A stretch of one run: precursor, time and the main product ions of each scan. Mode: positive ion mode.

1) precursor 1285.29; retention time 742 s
423.55 (151), 745.08 (120), 807.26 (49), 1168.67 (168), 1200.40 (951), 1201.01 (45), 1253.40 (999)

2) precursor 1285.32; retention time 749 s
773.18 (73), 850.50 (110), 1168.44 (216), 1200.34 (999), 1231.56 (94), 1253.46 (987), 1266.22 (405), 1285.42 (61)

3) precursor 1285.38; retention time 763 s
1150.60 (59), 1168.54 (145), 1176.16 (44), 1189.89 (32), 1200.44 (999), 1252.83 (78), 1253.52 (681), 1285.45 (191)

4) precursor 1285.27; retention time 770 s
424.08 (106), 1168.63 (117), 1200.66 (337), 1252.78 (320), 1253.54 (999), 1285.53 (26)

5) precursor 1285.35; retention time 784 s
424.01 (97), 1168.45 (541), 1200.13 (791), 1200.79 (92), 1253.45 (999), 1254.15 (253), 1267.34 (127), 1268.16 (88), 1285.49 (45)

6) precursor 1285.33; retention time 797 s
775.40 (81), 909.51 (67), 1006.30 (123), 1142.78 (28), 1167.99 (122), 1199.68 (102), 1200.58 (311), 1243.69 (65), 1253.66 (999), 1285.45 (210)

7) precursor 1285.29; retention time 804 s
698.35 (72), 858.51 (36), 1098.87 (56), 1154.74 (43), 1168.39 (340), 1182.27 (40), 1200.38 (903), 1253.62 (999), 1285.42 (22)

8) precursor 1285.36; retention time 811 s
830.14 (165), 885.01 (65), 1005.58 (51), 1034.06 (81), 1168.51 (127), 1198.36 (59), 1199.26 (173), 1200.43 (763), 1253.43 (999), 1285.46 (236)

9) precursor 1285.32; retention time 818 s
423.77 (96), 676.98 (90), 870.08 (79), 943.36 (122), 1154.72 (192), 1156.74 (130), 1158.12 (109), 1168.45 (379), 1182.66 (184), 1198.32 (80), 1199.23 (622), 1200.57 (746), 1253.54 (999), 1285.39 (40)

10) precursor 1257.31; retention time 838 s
421.68 (134), 602.46 (155), 850.14 (164), 1090.00 (73), 1095.41 (85), 1154.69 (146), 1172.43 (902), 1193.52 (999), 1225.42 (505)

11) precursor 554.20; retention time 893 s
275.02 (27), 315.45 (60), 339.05 (93), 355.00 (391), 356.05 (85), 382.99 (999), 384.00 (188), 400.07 (149), 401.06 (36), 524.20 (116), 525.14 (34), 536.10 (369), 537.17 (109), 554.13 (139)

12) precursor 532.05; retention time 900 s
153.96 (79), 181.80 (49), 271.97 (31), 316.89 (256), 334.88 (999), 360.90 (85), 514.09 (122), 532.35 (22)

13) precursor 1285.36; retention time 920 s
550.11 (65), 648.30 (39), 846.51 (63), 858.28 (91), 1168.56 (216), 1199.86 (69), 1200.63 (505), 1253.44 (999), 1256.44 (68), 1285.43 (198)

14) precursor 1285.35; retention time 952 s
521.32 (41), 583.33 (151), 684.07 (100), 1031.68 (146), 1168.73 (37), 1181.07 (41), 1200.31 (251), 1253.44 (999), 1285.66 (311)

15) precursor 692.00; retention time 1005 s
488.05 (999), 493.91 (47), 521.32 (257), 552.34 (288), 621.34 (346), 631.27 (220), 632.90 (93), 660.10 (107), 673.29 (277), 692.39 (243)

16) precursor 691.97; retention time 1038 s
487.95 (999), 633.29 (52), 649.26 (233), 691.86 (170)

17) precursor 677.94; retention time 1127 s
241.86 (62), 284.84 (71), 312.47 (146), 364.99 (77), 365.75 (220), 473.94 (999), 500.14 (104), 503.13 (69), 534.02 (56), 577.54 (55), 590.32 (153), 610.18 (95), 639.82 (78), 648.77 (88)

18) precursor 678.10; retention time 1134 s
243.97 (38), 312.84 (101), 473.94 (999), 541.55 (21), 575.62 (79), 628.19 (116), 635.14 (28), 646.10 (32), 660.08 (41), 673.18 (24), 678.09 (22)

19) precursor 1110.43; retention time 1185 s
739.03 (25), 765.23 (57), 865.30 (32), 867.34 (50), 967.25 (38), 978.33 (108), 1011.29 (28), 1020.43 (25), 1048.27 (67), 1064.37 (25), 1066.34 (999), 1082.28 (68), 1092.26 (147), 1110.38 (190)

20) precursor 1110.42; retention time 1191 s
765.15 (64), 865.29 (51), 867.33 (45), 923.29 (38), 949.19 (34), 965.31 (26), 967.27 (35), 978.41 (81), 1011.23 (58), 1048.32 (63), 1066.32 (999), 1082.31 (73), 1092.34 (162), 1110.36 (257)

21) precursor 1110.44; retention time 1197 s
765.14 (56), 865.31 (36), 867.27 (40), 923.42 (29), 965.18 (22), 967.26 (34), 978.29 (74), 1011.18 (30), 1048.29 (63), 1064.37 (29), 1066.32 (999), 1082.36 (64), 1092.32 (136), 1110.34 (240)

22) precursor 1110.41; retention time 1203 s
593.11 (23), 765.14 (46), 865.27 (40), 867.27 (36), 923.23 (27), 967.20 (51), 978.29 (72), 1011.26 (44), 1038.56 (28), 1048.29 (60), 1066.30 (999), 1082.41 (72), 1092.30 (177), 1110.36 (293)

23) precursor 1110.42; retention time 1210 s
765.19 (80), 865.23 (31), 967.19 (45), 978.29 (94), 1011.17 (31), 1038.34 (30), 1048.35 (65), 1066.33 (999), 1082.33 (60), 1092.30 (172), 1110.31 (237)

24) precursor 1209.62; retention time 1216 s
1137.57 (131), 1147.65 (99), 1149.63 (178), 1159.56 (46), 1165.63 (48), 1177.56 (999), 1179.62 (552), 1181.59 (478), 1191.50 (312), 1209.56 (422)

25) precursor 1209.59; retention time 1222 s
1076.66 (21), 1119.54 (23), 1137.57 (118), 1147.60 (85), 1149.54 (170), 1151.47 (41), 1159.62 (30), 1163.62 (34), 1165.60 (56), 1177.56 (999), 1179.58 (532), 1181.48 (578), 1191.56 (214), 1209.58 (564)

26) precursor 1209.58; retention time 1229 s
1078.62 (42), 1122.54 (27), 1133.77 (27), 1137.54 (96), 1147.69 (53), 1149.49 (127), 1163.71 (38), 1165.61 (67), 1177.59 (999), 1179.51 (493), 1180.93 (34), 1181.57 (390), 1191.51 (261), 1209.55 (464)

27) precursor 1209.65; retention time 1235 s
814.46 (22), 967.44 (23), 1137.55 (96), 1147.64 (107), 1149.53 (131), 1151.62 (45), 1163.67 (24), 1165.55 (59), 1177.56 (999), 1178.65 (26), 1179.58 (466), 1181.55 (407), 1191.45 (304), 1209.58 (422)

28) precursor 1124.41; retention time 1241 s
779.13 (118), 879.24 (41), 881.29 (34), 937.31 (29), 981.21 (66), 992.35 (106), 1025.10 (45), 1052.41 (31), 1062.34 (60), 1080.35 (999), 1092.34 (37), 1096.38 (91), 1106.32 (159), 1124.31 (169)

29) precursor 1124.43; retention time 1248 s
753.15 (29), 779.12 (66), 879.13 (38), 881.29 (25), 937.32 (31), 981.31 (28), 992.43 (74), 1025.17 (27), 1052.31 (41), 1062.30 (60), 1080.32 (999), 1096.42 (92), 1106.32 (181), 1124.40 (296)

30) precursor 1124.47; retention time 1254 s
779.14 (60), 879.28 (41), 881.41 (44), 963.27 (26), 981.33 (58), 992.28 (71), 1025.21 (36), 1052.35 (30), 1062.22 (44), 1080.31 (999), 1092.62 (21), 1096.30 (116), 1106.35 (148), 1124.34 (251)

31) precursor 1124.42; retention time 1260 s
753.24 (25), 779.21 (76), 879.33 (41), 881.34 (39), 937.30 (28), 981.41 (33), 992.36 (70), 1052.39 (28), 1062.38 (43), 1079.66 (25), 1080.33 (999), 1096.34 (83), 1106.35 (120), 1124.35 (275)

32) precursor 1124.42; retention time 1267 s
779.24 (86), 879.25 (44), 881.28 (36), 979.32 (25), 981.23 (46), 992.34 (93), 1005.46 (28), 1025.30 (33), 1052.37 (41), 1062.37 (48), 1080.35 (999), 1096.42 (70), 1106.32 (134), 1124.35 (239)

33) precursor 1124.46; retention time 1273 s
779.23 (88), 879.34 (38), 881.26 (34), 981.31 (43), 992.32 (99), 1025.21 (24), 1052.51 (38), 1062.36 (64), 1078.36 (22), 1080.39 (999), 1096.32 (73), 1106.34 (178), 1124.38 (234)

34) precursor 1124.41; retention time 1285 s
753.27 (21), 779.16 (70), 879.23 (51), 881.29 (28), 981.32 (25), 992.32 (89), 1025.28 (27), 1052.41 (21), 1062.36 (58), 1080.36 (999), 1096.40 (123), 1106.35 (181), 1124.31 (142)

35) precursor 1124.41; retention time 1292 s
779.19 (79), 879.20 (37), 881.47 (20), 981.37 (44), 992.34 (92), 1025.27 (29), 1052.32 (25), 1062.39 (55), 1080.36 (999), 1096.29 (98), 1106.33 (141), 1124.34 (149)

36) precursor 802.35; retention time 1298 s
464.05 (38), 465.15 (6), 502.11 (7), 520.12 (67), 521.21 (9), 545.22 (28), 758.34 (57), 759.38 (16), 784.37 (126), 785.38 (51), 802.29 (999)

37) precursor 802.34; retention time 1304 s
458.19 (8), 464.14 (37), 465.18 (7), 520.10 (72), 521.10 (13), 545.29 (27), 546.35 (7), 740.35 (12), 741.40 (9), 758.34 (93), 759.38 (38), 784.34 (162), 785.33 (67), 802.31 (999)

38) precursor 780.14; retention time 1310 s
282.93 (102), 340.70 (385), 393.65 (106), 439.98 (991), 465.82 (122), 479.19 (167), 498.01 (999), 502.83 (90), 504.98 (752), 523.03 (186), 536.10 (77), 743.87 (88), 752.33 (96), 762.03 (96)

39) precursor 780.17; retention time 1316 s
320.76 (66), 340.91 (184), 394.05 (23), 409.69 (157), 412.17 (292), 437.92 (148), 440.05 (999), 466.19 (52), 498.09 (197), 504.91 (425), 762.69 (140), 780.22 (231)

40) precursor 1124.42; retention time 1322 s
607.15 (23), 753.20 (30), 779.18 (67), 879.24 (47), 881.29 (35), 979.38 (25), 981.29 (35), 992.30 (64), 1025.22 (32), 1062.32 (50), 1080.34 (999), 1096.40 (71), 1106.33 (114), 1124.36 (302)

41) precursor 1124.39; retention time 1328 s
779.18 (66), 879.31 (55), 881.16 (37), 937.23 (21), 981.27 (27), 992.36 (70), 1062.39 (58), 1078.32 (20), 1080.35 (999), 1096.35 (76), 1106.33 (113), 1124.36 (220)

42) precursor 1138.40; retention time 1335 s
793.19 (53), 893.33 (40), 895.22 (61), 977.34 (20), 995.27 (35), 1006.30 (98), 1039.25 (51), 1066.46 (34), 1076.40 (70), 1093.69 (21), 1094.38 (999), 1110.40 (79), 1120.33 (155), 1138.39 (229)

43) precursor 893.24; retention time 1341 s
569.12 (28), 688.19 (112), 745.35 (120), 760.19 (262), 761.16 (42), 778.24 (24), 781.20 (36), 789.27 (39), 817.20 (345), 818.22 (57), 821.27 (999), 822.25 (147), 857.15 (638), 861.10 (122)

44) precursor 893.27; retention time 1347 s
569.13 (46), 688.18 (95), 745.29 (146), 746.43 (26), 760.16 (343), 761.06 (49), 789.15 (75), 817.20 (335), 818.28 (116), 821.23 (999), 822.26 (204), 857.18 (703), 858.22 (46), 861.11 (62)

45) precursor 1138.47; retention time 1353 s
793.20 (77), 893.35 (43), 895.29 (36), 961.93 (23), 995.30 (33), 1006.35 (93), 1039.26 (26), 1066.39 (25), 1076.44 (87), 1092.46 (25), 1094.40 (999), 1110.38 (80), 1120.33 (164), 1138.34 (248)

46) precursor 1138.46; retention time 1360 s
793.16 (67), 893.30 (54), 895.44 (22), 995.35 (51), 1006.39 (70), 1039.30 (36), 1066.26 (21), 1076.32 (86), 1094.40 (999), 1110.32 (75), 1120.33 (155), 1138.40 (315)

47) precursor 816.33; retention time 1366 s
471.84 (8), 478.10 (31), 516.51 (10), 534.14 (67), 535.04 (6), 545.31 (21), 772.39 (70), 773.45 (8), 797.81 (7), 798.41 (183), 799.38 (74), 816.34 (999)

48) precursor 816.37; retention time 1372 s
478.16 (40), 501.13 (6), 516.18 (12), 534.23 (72), 535.12 (9), 545.26 (22), 546.21 (5), 772.38 (64), 773.39 (22), 798.40 (141), 799.42 (43), 816.32 (999)

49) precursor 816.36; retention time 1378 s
472.02 (6), 478.13 (38), 516.04 (6), 534.14 (64), 535.17 (6), 545.16 (20), 772.38 (43), 773.45 (12), 798.42 (134), 799.43 (39), 816.34 (999)

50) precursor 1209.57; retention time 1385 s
1137.49 (64), 1145.52 (44), 1149.56 (87), 1165.52 (22), 1177.52 (999), 1181.57 (298), 1209.53 (394)

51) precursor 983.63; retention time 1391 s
449.07 (11), 531.29 (6), 562.27 (7), 616.27 (9), 689.40 (48), 743.35 (21), 772.49 (9), 802.48 (23), 856.49 (185), 869.45 (7), 885.45 (7), 939.61 (11), 955.53 (146), 983.51 (999)

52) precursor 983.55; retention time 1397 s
531.22 (7), 562.20 (8), 616.41 (12), 689.34 (61), 743.45 (24), 774.64 (7), 802.52 (15), 838.44 (8), 856.45 (177), 869.67 (7), 885.42 (10), 939.57 (19), 955.53 (135), 983.51 (999)

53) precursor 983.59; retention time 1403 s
562.16 (7), 658.50 (7), 689.39 (48), 743.39 (28), 760.35 (8), 772.47 (12), 802.52 (17), 814.55 (8), 828.42 (8), 856.43 (172), 885.57 (8), 939.63 (23), 955.53 (167), 983.53 (999)

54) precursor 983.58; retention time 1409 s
531.13 (11), 598.40 (7), 616.19 (6), 689.42 (41), 743.48 (22), 772.42 (12), 802.42 (11), 830.50 (6), 856.44 (162), 869.54 (8), 885.27 (10), 939.65 (15), 955.53 (161), 983.53 (999)

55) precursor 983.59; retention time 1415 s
531.28 (7), 644.34 (7), 689.39 (47), 725.09 (8), 743.60 (8), 760.46 (8), 772.38 (9), 802.41 (12), 828.56 (13), 856.46 (151), 885.02 (7), 939.56 (23), 955.58 (136), 983.50 (999)

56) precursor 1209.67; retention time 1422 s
1137.59 (95), 1145.58 (53), 1149.61 (126), 1177.57 (999), 1181.50 (308), 1209.57 (349)

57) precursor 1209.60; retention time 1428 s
1137.62 (94), 1145.67 (37), 1149.60 (135), 1152.48 (40), 1165.58 (20), 1177.58 (999), 1181.56 (318), 1209.52 (358)

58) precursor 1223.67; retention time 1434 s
1147.49 (20), 1151.55 (102), 1159.61 (52), 1163.62 (125), 1179.62 (24), 1191.58 (999), 1192.61 (26), 1195.49 (302), 1223.59 (472)

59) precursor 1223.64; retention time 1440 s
1151.65 (82), 1159.61 (36), 1163.71 (114), 1179.73 (31), 1191.66 (999), 1192.70 (101), 1195.60 (290), 1196.50 (43), 1223.55 (298)

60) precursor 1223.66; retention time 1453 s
1152.85 (30), 1160.73 (21), 1163.69 (32), 1164.76 (65), 1165.79 (21), 1191.81 (212), 1192.90 (999), 1194.62 (26), 1195.74 (181), 1196.60 (172), 1197.60 (29), 1223.61 (23)

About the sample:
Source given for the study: six distinct collections of cyanobacteria
Instrument: LCQ Classic
Preparation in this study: Cyanobacterial extracts fractionated into nine fractions by polarity; LC-MS/MS on an LCQ Classic.
Fraction: H
Dataset: Molecular networking as a dereplication strategy-Figure 3
